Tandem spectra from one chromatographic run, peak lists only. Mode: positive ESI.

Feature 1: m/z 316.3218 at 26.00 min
intense (over 30%) | 316.3235
moderate (5 to 30%) | 92.0227 92.9272 142.0136 226.9438 232.9198 234.7350 239.1640 254.1428 259.9128 260.9203 261.0713 263.1477 268.9109 280.9310 294.9256 295.9065 296.9198 297.9023 309.9112 314.2917 314.3445

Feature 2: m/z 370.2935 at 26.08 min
intense (over 30%) | 107.0864 149.1385 184.9454 191.9356 209.0416 215.1722 238.0979 267.0682 278.7320 308.8826 311.1864 311.2254 324.0926 328.8747 340.2583 341.0621 346.9741 348.8694 354.8827 359.2293 368.4534 368.7015

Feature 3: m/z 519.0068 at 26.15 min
intense (over 30%) | 135.0100 227.1207 367.6566 389.8359 442.4831 476.3424 498.4914 498.9962 499.4972 507.4966 507.5424
moderate (5 to 30%) | 157.1113 221.0870 270.9888 281.2311 321.9273 416.9453 453.9457 489.4817 491.3488 498.5462 507.7969

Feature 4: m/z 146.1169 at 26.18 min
intense (over 30%) | 100.1111 103.9512 106.9590 110.9816 115.9739 117.9696 121.9660 123.9637 124.9731 124.9931 125.9852 130.0111 131.9606 132.9615 133.9515 133.9795 133.9976 134.9476 134.9753 142.9854 143.9992 146.1195

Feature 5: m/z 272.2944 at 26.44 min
intense (over 30%) | 62.9922 146.9950 149.0004 156.0802 194.9117 194.9505 203.9361 204.9369 210.9814 212.1933 213.0515 214.9423 224.8848 232.9273 234.9480 239.9330 252.9621 256.9211 257.1028 258.1816 262.9188 272.2950

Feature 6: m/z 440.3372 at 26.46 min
intense (over 30%) | 151.9688 159.1656 191.1103 223.0723 277.0121 282.8741 336.9291 344.0693 360.0103 360.8710 366.4451 371.7743 380.8815 382.4548 382.7815 396.0794 401.0814 413.2182 414.1646 414.8829 422.7430 438.2592

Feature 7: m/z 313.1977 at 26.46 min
intense (over 30%) | 136.0609 214.9275 221.1816 232.9364 242.9304 250.9544 266.9061 269.9096 271.0870 275.0794 276.9028 294.8881 294.9188 296.9404 298.3229 299.8945 311.2218 313.1942
moderate (5 to 30%) | 231.8559 258.9095 289.7918 290.8896

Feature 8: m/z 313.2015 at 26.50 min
intense (over 30%) | 170.9638 192.9647 211.9990 233.8827 248.9423 252.0738 254.9199 254.9549 260.9149 272.9003 276.9118 277.9460 278.8916 283.8748 283.9016 290.9064 295.9167 298.9035 299.9027 308.9107 308.9457 311.0217

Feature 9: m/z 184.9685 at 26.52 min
intense (over 30%) | 85.9905 100.9924 106.9631 115.9675 119.9693 124.9728 125.9955 128.0573 128.9770 133.9782 142.9799 143.9610 148.0019 151.0045 156.9757 162.0106 163.0676 164.9648 169.0712 172.9639 174.9703 174.9939

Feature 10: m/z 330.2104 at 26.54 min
intense (over 30%) | 155.9236 177.1099 182.1547 185.9909 188.0330 198.9772 199.0978 243.2373 267.9336 269.9325 273.8868 274.3378 277.9991 280.1550 287.9229 288.9529 295.0862 298.0447 299.8979 313.2737 320.1245 325.1462

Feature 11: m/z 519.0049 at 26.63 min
intense (over 30%) | 95.0090 276.1094 328.2228 395.4744 397.8466 415.4931 433.9409 441.0822 443.1685 451.4913 467.3068 474.8161 480.4808 480.9887 490.1463 497.7740 498.4897 499.0215 504.8038 507.4999 508.5456 509.9891

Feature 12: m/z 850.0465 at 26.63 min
intense (over 30%) | 115.0870 133.9769 156.0925 166.0188 185.1215 225.1801 489.9966 520.2712 525.8375 584.7922 669.7187 685.7430 730.2145 735.3658 748.2988 759.4583 808.0120 818.7120 850.0479
moderate (5 to 30%) | 671.5003 758.7131 771.6722

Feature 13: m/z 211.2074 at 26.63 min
intense (over 30%) | 106.9641 115.9675 125.9844 133.9774 134.9823 143.0202 155.1029 162.9991 165.9675 166.1238 166.9553 166.9758 172.9614 175.9422 176.9618 179.0683 183.9708 184.9562 185.9530 195.0963 196.1266 200.9456

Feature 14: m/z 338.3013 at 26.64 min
intense (over 30%) | 185.7795 233.1172 272.8875 328.9798 338.2979
moderate (5 to 30%) | 232.1013 251.9225 254.0479 265.2099 276.9052 277.8998 278.9250 280.9211 293.1698 299.1410 300.9528 313.2036 314.9162 315.1032 317.9227 321.3069 329.8857

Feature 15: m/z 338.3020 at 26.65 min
intense (over 30%) | 136.8228 201.0216 206.9227 231.1510 241.8872 259.8969 269.9424 272.8854 281.0678 282.9143 287.1239 292.8872 292.9178 294.9087 296.8754 307.9123 308.0135 310.8817 315.9402 321.0681 330.8831 338.3054

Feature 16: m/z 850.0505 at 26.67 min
intense (over 30%) | 292.1187 316.2266 394.7470 539.1299 681.7673 756.7590 808.0013 808.0538 808.9842 809.0068 810.0129 831.2768 838.5795 848.4955
moderate (5 to 30%) | 584.8017 650.2054 671.5002 676.0061 676.2233 678.0187 752.9075 780.5408

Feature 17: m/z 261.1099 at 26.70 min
intense (over 30%) | 261.1103
moderate (5 to 30%) | 130.0654 132.9086 159.9567 198.9294 200.9453 200.9820 203.9471 204.0408 209.9281 222.9267 227.9483 234.9317 236.9546 237.9538 238.9302 241.1113 244.9518 245.8834 248.9336 252.8573 254.9516

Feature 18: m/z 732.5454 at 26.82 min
intense (over 30%) | 184.0738
moderate (5 to 30%) | 77.0512 181.9240 184.1008 185.0773 262.1134 292.7646 353.2249 363.0841 518.7888 568.4385 573.2416 597.7450 597.8957 604.9274 615.7545 620.7629 643.2824 662.2520 663.2194 712.8713 730.5594

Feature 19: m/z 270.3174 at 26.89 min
intense (over 30%) | 207.1231 221.9260 226.9160 231.9341 270.3148
moderate (5 to 30%) | 134.9384 136.9275 140.9589 158.2039 203.1389 208.0915 212.0687 214.9276 220.9186 224.0298 230.8791 234.0016 237.9388 240.9357 246.0677 257.9388 268.1486

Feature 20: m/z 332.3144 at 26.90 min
intense (over 30%) | 122.0819 122.1045 123.1195 171.0342 236.9522 262.1007 300.2219 332.3136
moderate (5 to 30%) | 124.9220 163.0017 174.9967 202.1142 215.0938 241.0406 251.9983 255.0853 256.2554 284.3108 290.8864 298.0038 308.8866 317.9192

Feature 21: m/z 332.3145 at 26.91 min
intense (over 30%) | 270.9789 290.8895 332.3159
moderate (5 to 30%) | 176.0899 227.0547 230.0729 237.8589 240.9262 246.0800 256.8986 258.8871 266.9385 294.9244 295.2296 298.1271 302.8632 311.9694 312.8973 313.2667 315.2795 317.9615 329.2718

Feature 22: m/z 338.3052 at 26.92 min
intense (over 30%) | 107.0803 278.8883 289.9509 315.9189 338.3032
moderate (5 to 30%) | 140.9115 215.0412 216.8850 252.9193 256.9304 259.0096 270.9232 272.8807 282.9208 290.8861 291.8976 294.8983 294.9256 300.0804 307.8842 320.3095 327.6645

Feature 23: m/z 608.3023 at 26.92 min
intense (over 30%) | 163.1209 205.2328 312.8269 314.1648 346.8152 353.0941 395.2408 478.3102 481.6515 591.3159 608.2955
moderate (5 to 30%) | 164.0135 179.0531 180.0541 195.0003 283.1885 420.1834 469.0189 479.2543 486.7928 502.1220 504.1960

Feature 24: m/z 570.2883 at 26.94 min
intense (over 30%) | 98.9882 117.0750 118.0711 121.1045 129.9952 173.0162 195.1142 225.1561 296.0981 313.2738 371.7935 385.2693 386.2742 539.5177 556.6436
moderate (5 to 30%) | 313.2351 315.2054 336.9073 407.2215 429.3468 463.5445 483.2458

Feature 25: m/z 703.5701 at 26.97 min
intense (over 30%) | 184.0722 185.0700 304.0547 379.0480 448.8415 476.7892 517.7023 550.6733 556.7419 560.7324 574.7374 579.9815 590.2912 598.8684 619.7328 629.2635 657.6952 658.3940 658.7665 663.3371 664.0696 669.6564

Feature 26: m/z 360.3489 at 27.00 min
intense (over 30%) | 106.9364 150.1116 194.2209 272.9136 299.3226 302.9636 309.9638 312.9149 319.8649 320.1494 325.9104 326.9019 344.9330 357.1599 360.3541
moderate (5 to 30%) | 134.9961 177.1205 226.9559 263.1543 317.1147 329.8928 340.8826

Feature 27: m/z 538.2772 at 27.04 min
intense (over 30%) | 480.4730 498.4998 507.4965 538.2780
moderate (5 to 30%) | 163.0449 175.9924 330.9810 335.9191 337.9083 372.8373 413.2580 413.2953 451.4956 460.4803 464.9672 476.3340 490.4370 498.9965 507.9675 510.0131 520.2590 520.4891

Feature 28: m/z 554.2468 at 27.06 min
intense (over 30%) | 163.9831 348.7698 350.2047 365.1485 385.2640 405.2420 447.4108 468.0208 478.8370 482.8179 488.2993 488.8223 496.0234 509.1783 520.2487 529.0023 532.0229 536.5248 547.2914 550.6417 552.6775 554.2422

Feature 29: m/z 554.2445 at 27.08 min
intense (over 30%) | 554.2442
moderate (5 to 30%) | 185.9557 392.8609 399.1803 415.0677 426.3322 471.9737 476.3035 490.5294 494.4877 501.2138 507.8195 515.8133 518.2280 518.8163 521.7418 536.2296 537.1235 538.2762 540.2228 543.0153 552.6306

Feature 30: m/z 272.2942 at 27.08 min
intense (over 30%) | 104.0689 272.2916
moderate (5 to 30%) | 55.0307 66.0103 106.0622 141.8905 173.9906 192.9759 197.1220 204.9112 206.1541 207.9452 213.8852 213.9289 224.9951 225.0368 225.2278 226.9320 228.8441 248.9269 250.0450 251.9099

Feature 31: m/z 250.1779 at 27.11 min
intense (over 30%) | 159.9719 167.9123 171.0315 184.9835 191.9341 198.1310 198.9290 206.0312 208.9234 212.9342 215.9461 216.9332 216.9579 219.1369 220.9391 221.9245 226.0132 226.1597 230.9242 234.9389 234.9528 241.1084

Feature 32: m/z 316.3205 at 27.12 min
intense (over 30%) | 316.3180
moderate (5 to 30%) | 102.0904 106.0888 163.0269 181.9829 240.9354 241.9396 252.8827 258.2612 258.9359 260.8818 269.9030 271.9257 276.1290 282.7536 289.8831 290.0626 292.1932 296.2965 297.9554 298.3084 314.3099

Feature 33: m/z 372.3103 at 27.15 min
intense (over 30%) | 372.3088
moderate (5 to 30%) | 50.0719 85.0490 114.9440 144.1000 200.9397 207.8532 224.8935 229.1327 230.9241 262.9219 264.8406 267.9204 272.3009 314.2422 329.8817 331.8964 336.8779 348.9290 351.8583 354.8731 361.6758

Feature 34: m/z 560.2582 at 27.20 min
intense (over 30%) | 116.9287 207.1544 212.1235 288.9968 360.8709 370.0432 392.1279 407.1170 520.4749 560.2534
moderate (5 to 30%) | 154.0891 250.1769 342.9047 387.2723 469.6650 472.9545 490.8021 500.2123 500.5726 552.2703 552.3404 557.2535

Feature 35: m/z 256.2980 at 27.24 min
intense (over 30%) | 234.9518 256.2995
moderate (5 to 30%) | 135.9032 139.0131 144.9073 152.9483 158.9323 175.9421 177.9152 195.9037 202.9573 203.9074 211.0947 217.9639 220.1049 222.7457 231.9314 235.9538 236.9213 246.7385 252.9395 253.9652

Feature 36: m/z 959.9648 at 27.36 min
intense (over 30%) | 959.9592
moderate (5 to 30%) | 248.0554 281.1310 325.0458 368.1256 394.2809 436.2011 492.7027 651.9862 668.4119 770.6613 773.2081 791.3888 816.6476 847.5456 869.9501 871.6518 877.6737 947.0691 956.9038 958.0237 958.1713

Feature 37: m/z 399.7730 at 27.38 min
intense (over 30%) | 184.9862 196.9907 219.1399 246.8886 274.1337 275.1057 293.0981 310.1878 319.1859 332.9588 333.3871 337.2161 339.2261 354.8600 358.2317 370.9695 375.2637 379.3174 383.3030 388.6941 398.2589 399.7723

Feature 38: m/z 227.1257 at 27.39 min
intense (over 30%) | 142.9704 184.9743 227.1280
moderate (5 to 30%) | 111.1158 138.9571 140.0045 143.9565 146.9156 155.0213 156.9784 158.9301 159.0455 163.9349 168.9577 175.1490 180.9440 185.9288 189.0736 200.9529 209.0968 211.1577 216.1130

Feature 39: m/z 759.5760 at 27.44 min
intense (over 30%) | 184.0732 645.0485 715.8365 757.5674 759.5693
moderate (5 to 30%) | 162.9406 185.0808 366.1214 372.1614 447.1831 509.2943 509.4962 529.8252 576.4833 610.7856 622.3094 679.6605 684.7034 699.1920 711.1943 754.5774 755.5427

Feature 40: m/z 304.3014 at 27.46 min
intense (over 30%) | 212.2377 248.9989 302.1577 304.2998
moderate (5 to 30%) | 121.0870 136.9303 163.1514 190.1110 193.9909 200.1489 209.9110 216.9290 235.1160 236.0560 243.1412 251.1403 256.0834 261.1046 269.2241 272.8381 295.0042 299.3645

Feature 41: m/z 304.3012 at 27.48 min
intense (over 30%) | 304.3006
moderate (5 to 30%) | 91.0520 118.9232 119.0801 119.0953 136.9553 153.8621 175.1544 175.9975 201.0554 203.9898 211.9614 212.2316 213.2400 213.9345 215.9168 234.9209 238.8166 245.8867 252.1086 270.9069 274.1435

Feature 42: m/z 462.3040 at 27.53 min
intense (over 30%) | 161.1284 180.9705 184.0760 187.1453 326.9200 367.1269 395.1975 400.1780 444.2796 444.3095 453.7036 462.3067
moderate (5 to 30%) | 115.0806 125.9040 145.1037 190.0854 293.2208 300.9113 301.9055 360.3387 402.7478 454.0764

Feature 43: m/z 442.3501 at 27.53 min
intense (over 30%) | 240.2632 367.8320 442.3553
moderate (5 to 30%) | 227.9035 260.0027 271.1526 281.1178 302.9048 330.1565 353.2027 369.8828 371.0769 371.2033 371.6594 380.8544 385.1155 390.3543 396.9784 403.1031 421.2318 434.7033 440.2097

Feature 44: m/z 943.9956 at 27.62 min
intense (over 30%) | 943.9902
moderate (5 to 30%) | 168.0849 340.0275 350.1632 455.7427 476.3159 478.3404 510.1965 631.7397 654.1708 677.2416 750.6768 766.2125 806.6371 838.1814 842.5277 850.4420 852.6585 862.1141 878.1444 883.9758 928.5629

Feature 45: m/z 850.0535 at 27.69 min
intense (over 30%) | 103.0772 277.1576 293.1797 500.1810 675.2406 733.1937 780.5705 784.3782 808.0104 808.9888 810.0689 810.6406 850.0511
moderate (5 to 30%) | 419.2667 582.8026 637.8821 673.8411 732.7037 773.7442 785.8268 797.0090 814.6879

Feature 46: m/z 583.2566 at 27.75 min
intense (over 30%) | 105.0692 147.1178 223.1109 343.1294 343.1587 399.3786 404.8013 416.9613 419.3726 423.1681 445.5070 456.8812 490.8373 502.2912 504.0932 504.8972 509.2291 533.7687 546.9838 568.2393 583.2593
moderate (5 to 30%) | 563.9765

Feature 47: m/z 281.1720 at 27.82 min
intense (over 30%) | 91.0164 171.0782 229.1567 241.1297 269.9159 281.1751
moderate (5 to 30%) | 137.0250 161.1131 169.9072 172.9611 198.9349 200.9340 202.9430 203.0394 212.1407 217.9492 232.1312 236.9579 246.9821 252.9236 269.9388 279.0940

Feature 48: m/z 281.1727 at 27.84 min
intense (over 30%) | 281.1697
moderate (5 to 30%) | 118.9390 123.1170 136.9342 142.0134 145.1059 163.9598 172.0652 174.8963 184.9453 198.9713 199.0386 201.9075 231.9282 237.2333 242.9455 248.9264 260.9360 265.2709 269.9321 279.0706 279.2135

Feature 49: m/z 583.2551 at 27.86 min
intense (over 30%) | 343.1287 583.2527
moderate (5 to 30%) | 107.0864 251.1184 284.1133 344.1306 478.1891 495.1995 496.2074 509.2121 553.2036 554.2170 555.2129 565.2318 565.2584 568.2264 569.2397
faint (up to 5%) | 224.0935 238.1162 252.1227 253.1438 388.1675

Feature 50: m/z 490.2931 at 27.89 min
intense (over 30%) | 108.0083 184.0705 389.3490 446.8549 455.3101 464.8667 490.2940
moderate (5 to 30%) | 138.0652 306.8453 310.2193 328.3847 392.8274 400.7668 401.1609 413.2100 420.0937 420.4932 441.9802 446.1704 447.1286 448.0372 448.8710

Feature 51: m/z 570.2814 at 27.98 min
intense (over 30%) | 119.0875 142.0800 157.1002 385.2739 386.2768 483.9191 521.7960
moderate (5 to 30%) | 60.8905 121.1045 156.0818 161.0956 173.0209 270.1972 376.0190 383.0733 389.8436 441.8548 475.8129 481.8392 512.2695 518.8160 552.2896

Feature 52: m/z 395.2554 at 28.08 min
intense (over 30%) | 132.9705 202.9515 240.9568 265.8866 282.9807 300.9142 302.7625 310.0648 310.8567 313.3684 319.2566 329.9139 331.2299 342.8785 346.9259 350.1258 357.2458 357.9866 371.8006 372.2800 375.2208 378.9005

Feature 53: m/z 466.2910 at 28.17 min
intense (over 30%) | 104.1086 109.0772 117.0750 124.9975 135.0052 143.0201 184.0788 279.8288 284.2300 302.9046 332.9283 339.2213 359.8629 390.9042 399.8635 424.7853 428.9799 432.7979 433.8741 437.1690 458.2209 466.2917

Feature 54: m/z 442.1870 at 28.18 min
intense (over 30%) | 184.0677 211.7500 214.9274 251.0488 252.0801 264.2649 282.7134 323.2234 331.2085 380.1171 382.8785 391.7696 398.7509 399.1560 412.2040 419.1828 420.3137 422.4648
moderate (5 to 30%) | 326.9053 397.3347 412.8381 417.8712

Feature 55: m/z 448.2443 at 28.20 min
intense (over 30%) | 97.0471 123.1260 136.9294 144.1376 195.1225 307.2320 352.9335 354.8665 364.9127 369.2443 376.8794 377.2462 379.7957 384.1794 398.7671 408.7597 412.7495 419.3768 426.3402 428.8690 435.8191 440.3181

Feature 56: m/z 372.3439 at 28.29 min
intense (over 30%) | 129.0884 130.1017 137.0430 184.9537 189.1280 258.0600 267.1580 270.2783 283.0747 286.1542 298.9311 313.8618 318.9266 327.0888 330.3732 339.3240 346.0467 350.8186 357.1974 360.8860 369.3512 370.2345

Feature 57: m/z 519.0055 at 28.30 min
intense (over 30%) | 140.1054 176.0054 179.0203 180.9249 265.2648 272.8939 314.0344 341.9921 401.2287 410.8770 426.8330 427.1042 430.8271 435.8647 456.3035 456.7963 459.4904 465.1683 480.4846 480.9748 498.4934 507.5032

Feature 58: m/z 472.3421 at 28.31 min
intense (over 30%) | 91.0562 105.0794 120.0040 121.1175 147.1273 184.0865 242.1621 351.7014 385.8801 389.3290 406.0341 425.3508 426.1755 453.9995 470.2163 470.2465 472.3464
moderate (5 to 30%) | 179.0494 186.0938 295.7044 321.1318 455.2248

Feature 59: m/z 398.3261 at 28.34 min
intense (over 30%) | 158.0511 163.0218 184.0674 203.0592 235.1433 272.9626 287.1472 287.1809 295.1816 307.8631 319.2177 329.2030 337.2209 339.1150 339.2277 344.8661 348.9066 354.8877 357.1762 374.0702 394.0831 398.3315

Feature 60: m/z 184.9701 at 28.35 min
intense (over 30%) | 97.9572 97.9915 100.9623 104.9571 115.9706 124.9907 126.9950 133.9793 134.9382 134.9821 142.9796 142.9986 143.9919 146.9972 170.9690 171.9897 174.9833 175.1122
moderate (5 to 30%) | 101.9518 104.0972 124.9685 141.9614

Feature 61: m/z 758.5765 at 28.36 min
intense (over 30%) | 184.0732 368.1595 572.4604 644.7450 756.5551 758.5702
moderate (5 to 30%) | 146.9784 150.1966 219.1573 277.1540 471.1567 570.2692 574.7463 671.4321 683.8030 699.3701 703.6572 704.1848 712.2122 721.6893 754.5002 755.5414

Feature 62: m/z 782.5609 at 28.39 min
intense (over 30%) | 184.0753 271.2112 616.2476 644.2557
moderate (5 to 30%) | 121.0956 126.0088 146.9841 275.1220 305.1339 361.2901 402.8631 503.3255 512.3456 524.4789 599.5155 600.4896 605.2401 606.2531 618.2039 686.6610 726.6876 780.5857

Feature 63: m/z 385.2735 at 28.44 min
intense (over 30%) | 228.9854 245.1701 280.0885 293.1915 303.2025 309.1680 311.1959 318.8912 318.9764 321.8488 329.1911 331.2178 337.9483 341.1323 350.0705 353.2475 360.8370 369.1985 378.3285 382.1438 383.2563 383.2914

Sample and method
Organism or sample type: Mus musculus
Acquired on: maXis
Sample: material: brain
Dataset: Autism MIA mouse model 20140808
Accession: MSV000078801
